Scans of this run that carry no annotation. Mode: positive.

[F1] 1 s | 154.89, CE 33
m/z;Abund
154.85;42
138.06;65
136.93;999
136.04;660
126.94;46
125.95;46
122.91;46
121.81;25
119.01;13
112.94;18
111.92;15
110.91;18
110.02;84
109.02;139
107.82;29
99.00;16
97.02;20
94.88;29
80.96;14

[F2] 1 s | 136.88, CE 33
m/z;Abund
136.91;34
118.89;999
118.17;51

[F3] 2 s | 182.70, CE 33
m/z;Abund
182.33;17
180.19;14
165.97;76
164.99;339
163.80;509
163.12;50
161.99;36
155.09;48
154.07;20
151.05;35
149.99;24
147.15;31
139.96;24
138.88;20
137.97;13
136.98;79
136.01;275
134.97;999
133.96;573
133.05;54
127.05;11
123.07;15
121.09;13
104.87;104
94.89;18
88.94;15

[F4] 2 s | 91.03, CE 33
m/z;Abund
90.79;999
74.01;27
72.95;114
61.83;37

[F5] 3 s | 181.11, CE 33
m/z;Abund
181.07;10
164.06;38
163.03;305
162.24;100
161.14;27
153.12;13
152.25;11
149.02;19
136.03;14
134.94;272
133.92;999
133.02;622
132.11;40

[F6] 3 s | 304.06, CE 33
m/z;Abund
286.89;999
285.37;20
199.06;196
110.99;21

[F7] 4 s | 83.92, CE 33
m/z;Abund
83.92;999
83.09;47

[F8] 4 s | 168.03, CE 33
m/z;Abund
167.92;29
150.91;639
149.88;999
149.10;472
148.33;49
141.13;13
140.16;225
139.04;87
136.08;13
135.02;78
133.04;19
132.00;40
131.06;23
129.99;13
127.02;11
125.01;39
122.96;69
122.06;182
120.89;269
119.97;15
117.83;11
111.02;14
109.10;16
107.11;23
100.08;11
94.91;13
84.94;44
83.82;65

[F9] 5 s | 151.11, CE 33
m/z;Abund
151.02;299
135.16;15
133.99;41
132.96;519
131.88;337
131.22;68
123.95;157
123.00;999
122.01;112
117.94;11
108.90;47
107.06;46
106.42;12
104.92;30
104.01;13
88.91;36

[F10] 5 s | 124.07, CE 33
m/z;Abund
123.93;690
106.95;999
106.05;57
94.98;20
78.92;19
67.88;88
56.88;15

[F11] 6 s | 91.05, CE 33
m/z;Abund
90.89;999
73.87;48
72.94;70
63.03;6
61.90;42

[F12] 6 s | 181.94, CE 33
m/z;Abund
165.11;26
163.91;220
163.10;64
162.01;29
160.93;19
148.80;13
136.10;54
135.03;417
134.09;999
133.03;473

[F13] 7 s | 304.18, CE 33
m/z;Abund
286.86;999
285.25;21
199.00;159
110.97;12

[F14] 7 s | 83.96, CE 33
m/z;Abund
83.87;999

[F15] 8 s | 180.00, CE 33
m/z;Abund
180.12;33
164.87;15
163.91;11
163.01;999
161.90;216
161.00;158
159.87;11
153.08;13
152.08;29
151.09;66
150.21;31
148.02;21
146.97;90
145.08;16
137.02;23
135.91;16
135.02;196
133.91;614
133.00;725
131.91;120
122.99;61

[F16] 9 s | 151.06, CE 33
m/z;Abund
150.97;345
149.14;22
134.05;41
132.88;402
131.83;435
131.22;70
124.01;157
123.02;999
121.99;165
108.88;37
106.72;66
104.99;35
103.90;11
95.06;11
88.97;30

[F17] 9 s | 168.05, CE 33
m/z;Abund
167.75;41
151.14;461
149.94;999
149.03;326
141.00;14
139.94;137
139.03;69
135.92;22
134.78;89
131.92;20
131.05;17
130.03;13
127.09;13
125.00;13
122.98;39
121.99;132
120.99;196
111.06;15
109.00;12
106.95;23
84.99;36
84.03;52

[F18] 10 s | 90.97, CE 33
m/z;Abund
91.01;999
73.93;61
72.88;128
71.94;18
62.07;30

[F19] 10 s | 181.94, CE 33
m/z;Abund
180.10;10
165.01;35
163.96;277
163.07;67
161.97;29
160.86;20
152.98;11
148.83;13
135.98;49
135.08;404
134.05;999
133.04;545

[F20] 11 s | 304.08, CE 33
m/z;Abund
286.81;999
285.25;27
199.09;194
111.05;15

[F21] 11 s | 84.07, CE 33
m/z;Abund
83.82;999

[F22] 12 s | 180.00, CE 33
m/z;Abund
180.06;35
163.03;999
162.16;288
160.97;184
152.12;26
150.96;85
148.02;16
146.90;85
144.89;17
137.07;17
136.07;24
135.05;176
133.97;545
132.98;627
131.90;116
122.93;46

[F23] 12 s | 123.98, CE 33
m/z;Abund
123.82;635
106.94;999
106.12;47
94.90;31
80.93;12
78.94;15
67.91;75
56.90;18

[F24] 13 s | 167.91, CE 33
m/z;Abund
167.98;48
152.74;14
151.09;527
149.83;999
149.00;506
148.22;16
140.07;203
139.01;139
136.97;14
136.08;14
134.84;88
132.99;16
131.93;28
131.01;27
130.01;18
124.90;33
123.97;17
122.89;63
121.93;153
120.97;382
111.09;14
108.96;12
106.98;29
105.00;16
96.95;13
84.79;49
83.89;91
60.92;13

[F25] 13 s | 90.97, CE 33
m/z;Abund
90.81;999
73.99;19
72.98;96

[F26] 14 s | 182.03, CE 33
m/z;Abund
180.00;11
165.10;34
163.90;233
163.16;73
162.01;32
160.98;20
153.00;11
148.91;17
135.98;47
134.98;357
134.08;999
132.98;477
104.84;12

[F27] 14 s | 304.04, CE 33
m/z;Abund
286.80;999
285.92;118
199.12;198
110.96;17

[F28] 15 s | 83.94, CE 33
m/z;Abund
83.90;999
82.86;27

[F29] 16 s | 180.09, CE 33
m/z;Abund
180.03;44
163.06;999
161.98;238
161.00;141
160.33;17
153.09;14
151.95;34
151.04;64
149.94;14
148.02;16
146.75;58
144.91;23
136.98;16
136.07;18
135.08;216
134.02;886
133.11;869
132.22;122
122.91;30

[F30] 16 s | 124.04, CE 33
m/z;Abund
123.93;705
106.91;999
105.94;38
94.92;25
78.87;17
67.92;85
56.86;15

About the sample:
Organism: Nicotiana tabacum
Material: leaf
Method: LC-MS positive ion mode, Thermo LTQ
Strain: White Burley
Dataset: M-CMV infected Nicotiana tabacum
